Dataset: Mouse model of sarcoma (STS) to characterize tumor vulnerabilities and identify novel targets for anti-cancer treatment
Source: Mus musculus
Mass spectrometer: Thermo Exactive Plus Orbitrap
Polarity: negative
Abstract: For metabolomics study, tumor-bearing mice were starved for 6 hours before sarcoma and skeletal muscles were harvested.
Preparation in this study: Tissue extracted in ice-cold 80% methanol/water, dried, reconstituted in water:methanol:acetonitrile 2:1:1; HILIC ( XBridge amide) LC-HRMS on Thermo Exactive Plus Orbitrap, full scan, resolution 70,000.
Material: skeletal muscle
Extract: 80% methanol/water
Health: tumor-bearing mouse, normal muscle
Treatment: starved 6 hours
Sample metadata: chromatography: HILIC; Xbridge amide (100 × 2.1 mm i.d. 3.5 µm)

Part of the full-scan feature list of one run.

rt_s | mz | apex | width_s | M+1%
482 | 113.036 | 7.7e5 | 10 | 4
482 | 237.989 | 4.2e5 | 12 | -
483 | 174.088 | 9.2e6 | 6 | 7
483 | 272.065 | 1.1e6 | 6 | 6
483 | 315.108 | 3.7e5 | 6 | -
484 | 131.082 | 1.6e7 | 6 | 5
484 | 425.081 | 1.0e6 | 7 | 17
484 | 218.140 | 5.1e5 | 6 | 10
486 | 255.075 | 5.2e5 | 12 | 10
486 | 343.125 | 4.0e5 | 6 | 15
489 | 154.062 | 2.2e6 | 5 | -
489 | 161.046 | 1.3e6 | 4 | 14
492 | 239.077 | 9.1e6 | 6 | 9
492 | 180.059 | 1.9e6 | 6 | 18
492 | 277.033 | 8.5e5 | 5 | 5
492 | 216.099 | 4.9e5 | 6 | 10
492 | 125.024 | 3.5e5 | 6 | -
493 | 154.062 | 3.9e6 | 15 | 7
494 | 168.043 | 9.9e5 | 14 | 5
494 | 242.080 | 8.8e5 | 14 | 8
494 | 366.063 | 3.6e5 | 7 | -
496 | 268.086 | 2.5e6 | 7 | 10
496 | 141.017 | 1.6e6 | 17 | -
497 | 307.115 | 4.1e5 | 8 | 11
502 | 451.206 | 1.9e6 | 6 | 18
502 | 247.081 | 1.0e6 | 5 | 10
502 | 307.103 | 6.6e5 | 6 | 10
502 | 473.188 | 3.7e5 | 6 | -
503 | 225.099 | 1.1e8 | 7 | 10
503 | 465.222 | 3.8e6 | 6 | 20
503 | 226.097 | 1.5e6 | 7 | -
503 | 323.076 | 9.3e5 | 6 | 9
503 | 181.110 | 8.6e5 | 7 | 10
503 | 112.052 | 5.4e5 | 6 | -
503 | 110.072 | 5.3e5 | 7 | -
504 | 487.204 | 8.9e5 | 6 | 22
504 | 166.099 | 5.3e5 | 7 | 10
505 | 239.115 | 2.0e8 | 7 | 11
505 | 479.237 | 1.3e7 | 7 | 23
505 | 337.092 | 3.7e6 | 7 | 9
